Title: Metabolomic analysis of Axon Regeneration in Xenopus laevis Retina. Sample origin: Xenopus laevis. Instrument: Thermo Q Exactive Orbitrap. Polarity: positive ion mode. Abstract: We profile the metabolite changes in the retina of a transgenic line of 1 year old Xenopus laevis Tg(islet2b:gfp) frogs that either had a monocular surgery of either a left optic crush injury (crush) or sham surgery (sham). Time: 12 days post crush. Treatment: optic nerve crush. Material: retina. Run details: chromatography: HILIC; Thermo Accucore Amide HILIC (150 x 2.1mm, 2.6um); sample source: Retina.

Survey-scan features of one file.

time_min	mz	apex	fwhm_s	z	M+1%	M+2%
5.35	164.0914	9.6e4	23	-	-	-
5.35	183.1933	9.5e4	17	-	-	-
5.35	123.9714	9.3e4	7	-	-	-
5.35	299.1821	8.5e4	5	-	-	-
5.35	186.0083	8.3e4	10	-	-	-
5.35	136.0966	8.3e4	6	-	-	-
5.35	82.0268	8.1e4	19	-	-	-
5.35	342.1009	7.9e4	18	-	-	-
5.35	242.9249	7.9e4	6	-	-	-
5.35	120.9820	7.7e4	10	-	-	-
5.37	126.1276	9.2e4	65	-	-	-
5.37	430.9127	8.6e4	19	-	-	-
5.46	122.0811	7.8e5	12	1	5	5
5.46	215.1249	6.5e5	4	-	-	-
5.46	194.1172	1.3e5	12	-	-	-
5.46	168.1128	1.0e5	4	-	-	-
5.54	204.2259	1.4e6	4	-	-	-
5.54	217.1041	1.2e6	4	1	8	-
5.54	158.9638	1.1e6	4	-	-	-
5.54	104.1072	1.0e6	4	1	5	-
5.54	122.0811	7.6e5	4	-	-	-
5.54	255.1560	6.8e5	4	1	15	-
5.54	111.0918	5.7e5	4	-	-	-
5.54	130.1589	4.6e5	4	-	-	-
5.54	196.2056	4.5e5	4	-	-	-
5.54	182.1900	4.3e5	4	-	-	-
5.54	196.1440	3.5e5	4	-	-	-
5.54	319.1630	3.3e5	3	-	-	-
5.54	313.1976	3.1e5	4	-	-	-
5.54	129.1385	3.0e5	4	-	-	-
5.54	256.2991	2.8e5	4	-	-	-
5.54	305.1473	2.6e5	4	1	12	-
5.54	271.1508	2.1e5	4	-	-	-
5.54	127.1229	1.9e5	4	-	-	-
5.54	261.1302	1.9e5	4	1	12	-
5.54	337.1454	1.7e5	4	-	-	-
5.54	194.1171	1.6e5	4	-	-	-
5.54	213.1092	1.6e5	4	-	-	-
5.54	352.1815	1.6e5	4	-	-	-
5.54	168.1128	1.5e5	4	-	-	-
5.54	157.0968	1.5e5	4	-	-	-
5.54	130.0973	1.5e5	4	-	-	-
5.54	341.2652	1.5e5	4	-	-	-
5.54	278.5681	1.4e5	4	-	-	-
5.54	141.1019	1.4e5	4	-	-	-
5.54	304.2990	1.4e5	4	-	-	-
5.54	139.1227	1.3e5	4	-	-	-
5.54	85.0765	1.3e5	4	-	-	-
5.54	187.0937	1.3e5	4	-	-	-
5.54	321.1584	1.3e5	6	-	-	-
5.54	146.1648	1.2e5	4	-	-	-
5.54	332.3302	1.2e5	4	1	25	-
5.54	257.1352	1.2e5	4	-	-	-
5.54	164.1278	1.2e5	4	-	-	-
5.54	298.3096	1.1e5	4	-	-	-
5.54	211.1364	1.1e5	4	-	-	-
5.54	245.0989	1.1e5	4	-	-	-
5.54	227.1248	1.0e5	4	-	-	-
5.54	134.1173	1.0e5	4	-	-	-
5.54	327.2496	9.9e4	4	1	22	-
5.54	194.1284	8.6e4	4	-	-	-
5.54	229.1405	8.4e4	4	-	-	-
5.54	355.2808	8.4e4	4	-	-	-
5.54	301.1613	8.1e4	4	-	-	-
5.54	169.1332	8.1e4	4	-	-	-
5.54	305.1562	8.0e4	4	-	-	-
5.54	245.1353	7.8e4	4	-	-	-
5.68	217.1042	6.3e5	8	1	8	-
5.68	255.1561	4.2e5	4	1	14	-
5.68	319.1631	2.6e5	4	1	12	37
5.68	90.9770	2.0e5	7	-	-	-
5.68	196.1441	1.4e5	4	-	-	-
5.68	352.1816	1.2e5	4	1	19	-
5.68	157.0969	8.2e4	4	-	-	-
5.68	227.1249	8.1e4	4	1	10	-
5.68	114.1108	7.9e4	8	-	-	-
5.70	104.1072	5.4e5	5	1	6	-
5.70	87.0921	1.1e5	4	-	-	-
5.73	278.0664	2.1e5	8	2	37	-
5.79	74.0969	1.2e6	4	-	-	-
5.87	273.1665	1.2e6	35	1	13	1
5.87	104.1072	1.2e6	3	1	5	-
5.87	203.2227	1.1e6	4	1	11	-
5.87	232.1150	6.4e5	3	1	9	-
5.87	217.1042	5.1e5	5	-	-	-
5.87	313.1977	3.7e5	42	-	-	-
5.87	255.1560	3.4e5	4	1	13	-
5.87	256.2992	3.2e5	4	1	17	1
5.87	102.0916	2.9e5	4	1	5	-
5.87	111.0918	2.3e5	4	-	-	-
5.87	337.1455	2.0e5	4	1	25	-
5.87	304.2991	2.0e5	4	1	24	-
5.87	332.3303	2.0e5	4	1	24	3
5.87	79.9902	1.9e5	4	-	-	-
5.87	86.0969	1.7e5	4	-	-	-
5.87	261.1302	1.7e5	26	-	-	-
5.87	298.3097	1.6e5	4	1	21	-
5.87	305.1563	1.2e5	5	1	17	-
5.87	196.1441	1.1e5	5	-	-	-
5.87	341.2654	1.1e5	5	1	18	-
5.87	97.0763	9.4e4	4	1	5	-
5.87	263.0883	9.1e4	5	1	19	6
5.87	319.1631	8.5e4	4	1	19	-
5.87	318.2914	8.2e4	4	1	22	32
5.87	349.1824	8.2e4	25	-	-	-
5.87	327.2497	8.2e4	5	-	-	-
5.87	216.9223	8.1e4	4	-	-	-
5.87	353.1445	7.7e4	5	1	32	-
5.87	300.3254	7.6e4	4	1	24	-
5.89	113.1074	1.1e6	4	1	7	-
6.00	113.1074	6.6e5	4	-	-	-
6.00	144.9819	3.4e5	5	-	-	-
6.07	144.9818	9.2e5	5	-	-	-
6.08	146.9800	6.4e5	6	-	-	-
6.12	179.0349	1.4e5	14	1	5	46
6.12	162.0084	1.0e5	13	-	-	-
6.14	102.0916	2.1e5	7	-	-	-
6.14	86.0969	1.2e5	7	-	-	-
6.15	113.1074	6.6e5	4	-	-	-
6.21	217.1042	4.0e5	13	-	-	-
6.21	331.2082	3.3e5	43	1	17	1
6.21	215.1250	2.9e5	12	1	10	-
6.21	196.2056	2.4e5	35	1	14	-
6.21	182.1900	1.9e5	34	1	13	-
6.21	271.1509	1.7e5	40	-	-	-
6.21	130.1589	1.5e5	13	1	10	-
6.21	352.1816	1.2e5	12	1	25	4
6.21	173.0782	9.7e4	12	1	6	-
6.21	145.9852	8.7e4	12	-	-	-
6.31	102.0916	2.5e5	7	-	-	-
6.31	86.0969	1.5e5	7	1	6	-
6.31	79.9902	9.9e4	7	-	-	-
6.36	217.1042	3.8e5	5	-	-	-
6.36	215.1249	2.2e5	13	-	-	-
6.36	102.1280	2.2e5	13	-	-	-
6.36	97.0763	1.3e5	8	1	5	-
6.47	273.1664	6.9e5	7	-	-	-
6.47	217.1042	2.5e5	7	-	-	-
6.55	105.0425	1.1e6	7	-	-	-
6.59	74.0970	1.4e6	4	-	-	-
6.59	104.1072	8.0e5	6	1	5	-
6.59	102.0916	1.9e5	4	1	6	-
6.59	83.0608	1.6e5	4	-	-	-
6.59	86.0968	1.2e5	4	-	-	-
6.59	111.0918	1.2e5	5	-	-	-
6.59	79.9902	9.6e4	4	-	-	-
6.69	74.0970	3.4e5	5	-	-	-
6.71	105.0425	3.3e5	4	-	-	-
6.71	217.1042	8.6e4	4	-	-	-
6.75	284.3304	8.4e5	5	1	20	2
6.75	102.0916	1.5e5	4	1	5	-
6.75	337.1454	1.3e5	5	1	19	-
6.75	256.2992	1.1e5	5	1	19	-
6.75	255.1560	1.0e5	5	-	-	-
6.75	232.1150	1.0e5	5	1	7	-
6.75	215.1249	9.2e4	5	1	8	-
6.75	86.0969	8.9e4	4	1	6	-
6.83	104.1072	4.8e5	4	1	5	-
6.83	102.0916	1.3e5	4	1	6	-
6.83	83.0609	9.0e4	4	-	-	-
6.90	105.0425	9.4e5	7	-	-	-
6.94	105.0425	8.1e5	3	1	7	-
6.94	284.3304	6.2e5	5	1	21	2
6.94	337.1455	1.2e5	4	1	24	1
6.94	217.1042	1.1e5	4	1	9	-
6.94	255.1560	8.8e4	5	1	13	-
6.94	232.1150	8.4e4	4	1	7	-
6.94	256.2992	8.4e4	5	1	17	-
6.96	105.0425	1.4e6	6	1	4	-
6.96	74.0970	1.1e6	7	1	5	-
6.96	104.1072	6.3e5	5	1	5	-
6.96	273.1665	2.7e5	10	1	13	-
6.96	102.0916	1.7e5	5	1	6	-
6.96	83.0608	1.3e5	5	1	5	-
6.96	86.0969	1.0e5	4	1	4	-
6.96	111.0918	8.7e4	5	1	6	-
7.03	105.0425	6.8e5	4	-	-	-
7.03	74.0970	5.9e5	6	-	-	-
7.03	113.1074	1.6e5	7	-	-	-
7.03	102.0916	8.7e4	3	-	-	-
7.03	331.2082	7.7e4	24	-	-	-
7.17	74.0970	3.0e5	7	-	-	-
7.18	313.1976	1.4e5	10	1	17	1
7.29	105.0425	2.3e5	13	-	-	-
7.29	104.1072	1.3e5	7	-	-	-
7.36	102.0915	1.4e5	4	-	-	-
7.36	215.1249	9.1e4	4	1	9	-
7.55	104.1072	1.5e5	4	-	-	-
7.58	74.0970	2.2e5	7	-	-	-
7.62	105.0425	1.6e5	8	-	-	-
7.64	113.1074	2.6e5	8	1	8	-
7.69	113.1074	1.6e5	3	1	11	-
7.71	104.1072	4.5e5	4	1	4	-
7.71	273.1665	1.9e5	5	1	13	-
7.71	113.1075	1.6e5	8	1	12	-
7.71	102.0916	1.2e5	4	1	5	-
7.71	83.0608	9.0e4	4	-	-	-
7.71	217.1042	7.7e4	4	1	9	-
7.72	284.3304	3.9e5	5	1	20	2
7.72	337.1454	1.0e5	5	1	22	-
